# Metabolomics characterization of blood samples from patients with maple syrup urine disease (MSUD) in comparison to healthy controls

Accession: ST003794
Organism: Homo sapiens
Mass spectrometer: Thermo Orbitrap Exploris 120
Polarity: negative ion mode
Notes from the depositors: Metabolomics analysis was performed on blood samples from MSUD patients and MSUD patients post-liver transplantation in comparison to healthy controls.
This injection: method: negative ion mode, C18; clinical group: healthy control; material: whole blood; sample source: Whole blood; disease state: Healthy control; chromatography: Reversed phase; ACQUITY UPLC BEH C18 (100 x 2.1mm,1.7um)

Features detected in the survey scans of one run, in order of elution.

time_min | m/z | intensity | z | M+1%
3.36 | 737.569 | 6.1e4 | - | -
3.36 | 733.522 | 4.7e5 | - | -
3.36 | 852.612 | 4.0e5 | - | -
3.36 | 691.503 | 6.9e4 | - | -
3.36 | 756.519 | 4.8e5 | - | -
3.36 | 752.525 | 2.2e5 | 1 | 44
3.36 | 753.564 | 1.9e5 | - | -
3.36 | 687.543 | 1.8e5 | - | -
3.36 | 737.537 | 1.6e5 | 1 | 40
3.36 | 395.389 | 1.2e5 | - | -
3.37 | 701.532 | 4.0e5 | 1 | 26
3.37 | 727.548 | 2.3e5 | - | -
3.37 | 766.562 | 6.3e4 | - | -
3.37 | 731.506 | 3.9e5 | - | -
3.37 | 245.984 | 6.6e4 | - | -
3.37 | 878.665 | 5.7e4 | - | -
3.38 | 854.556 | 8.7e4 | - | -
3.38 | 728.551 | 6.6e4 | - | -
3.38 | 705.579 | 5.6e4 | - | -
3.39 | 450.315 | 5.2e4 | - | -
3.39 | 752.561 | 3.4e5 | - | -
3.39 | 702.604 | 1.1e5 | - | -
3.40 | 812.580 | 2.5e5 | 1 | 46
3.40 | 726.510 | 1.0e5 | 1 | 43
3.40 | 830.572 | 6.9e4 | - | -
3.40 | 157.087 | 5.7e4 | - | -
3.40 | 836.593 | 5.4e4 | - | -
3.40 | 826.597 | 6.2e5 | - | -
3.40 | 810.565 | 1.9e5 | - | -
3.40 | 846.587 | 1.9e5 | 1 | 48
3.40 | 838.596 | 1.3e5 | - | -
3.40 | 795.574 | 1.3e5 | 1 | 34
3.40 | 777.564 | 1.1e5 | - | -
3.40 | 828.604 | 1.0e5 | - | -
3.40 | 884.602 | 6.7e4 | - | -
3.40 | 661.505 | 6.4e4 | - | -
3.41 | 790.539 | 5.1e5 | 1 | 52
3.41 | 676.524 | 6.4e4 | - | -
3.41 | 860.602 | 5.6e5 | 1 | 55
3.41 | 287.994 | 3.7e5 | - | -
3.41 | 752.489 | 1.0e5 | 1 | 39
3.41 | 778.539 | 6.9e4 | - | -
3.41 | 794.571 | 2.6e5 | - | -
3.42 | 675.520 | 1.5e5 | - | -
3.42 | 114.936 | 1.0e5 | - | -
3.42 | 785.554 | 8.9e4 | - | -
3.42 | 337.236 | 8.5e4 | - | -
3.42 | 676.589 | 5.6e4 | - | -
3.42 | 761.626 | 5.2e4 | - | -
3.42 | 827.600 | 3.3e5 | - | -
3.42 | 607.422 | 1.4e5 | 1 | 43
3.43 | 776.561 | 2.5e5 | - | -
3.43 | 804.539 | 2.4e5 | 1 | 49
3.43 | 593.406 | 5.4e4 | - | -
3.43 | 802.524 | 3.2e5 | 1 | 46
3.43 | 90.283 | 8.7e4 | - | -
3.44 | 868.607 | 3.9e5 | 1 | 58
3.44 | 844.569 | 1.2e5 | - | -
3.45 | 858.587 | 4.0e5 | 1 | 61
3.45 | 815.554 | 9.8e4 | - | -
3.46 | 834.529 | 1.6e5 | 1 | 44
3.46 | 425.364 | 1.2e5 | 1 | 37
3.46 | 877.663 | 7.9e4 | - | -
3.46 | 830.628 | 7.7e4 | - | -
3.46 | 913.580 | 7.7e4 | 1 | 57
3.47 | 790.561 | 1.1e5 | - | -
3.47 | 341.109 | 5.8e4 | - | -
3.47 | 885.670 | 5.2e4 | - | -
3.47 | 823.616 | 8.3e4 | - | -
3.47 | 781.569 | 6.5e4 | - | -
3.48 | 800.581 | 4.5e5 | - | -
3.48 | 720.897 | 1.4e5 | 2 | 85
3.48 | 824.508 | 2.5e5 | 1 | 55
3.48 | 786.565 | 1.8e5 | 1 | 48
3.48 | 497.167 | 9.3e4 | - | -
3.48 | 859.654 | 5.8e4 | - | -
3.48 | 919.710 | 5.3e4 | - | -
3.49 | 804.576 | 3.3e5 | 1 | 61
3.49 | 755.484 | 5.5e4 | - | -
3.49 | 786.509 | 5.4e4 | - | -
3.50 | 801.585 | 2.2e5 | - | -
3.50 | 730.538 | 8.9e4 | - | -
3.50 | 832.514 | 9.9e4 | - | -
3.50 | 762.545 | 6.5e4 | - | -
3.50 | 508.350 | 6.5e4 | - | -
3.50 | 721.900 | 5.9e4 | - | -
3.51 | 806.498 | 6.0e4 | - | -
3.52 | 780.567 | 1.2e5 | - | -
3.52 | 142.975 | 1.1e5 | - | -
3.52 | 778.559 | 9.6e4 | 1 | 52
3.52 | 435.315 | 7.0e4 | - | -
3.52 | 220.960 | 5.4e4 | - | -
3.52 | 804.612 | 3.6e5 | - | -
3.52 | 716.524 | 1.6e5 | - | -
3.53 | 792.555 | 5.2e5 | 1 | 54
3.53 | 822.614 | 1.4e5 | - | -
3.53 | 647.466 | 7.2e4 | - | -
3.53 | 769.548 | 7.0e4 | - | -
3.53 | 675.487 | 1.1e5 | - | -
3.54 | 365.343 | 6.7e5 | 1 | 26
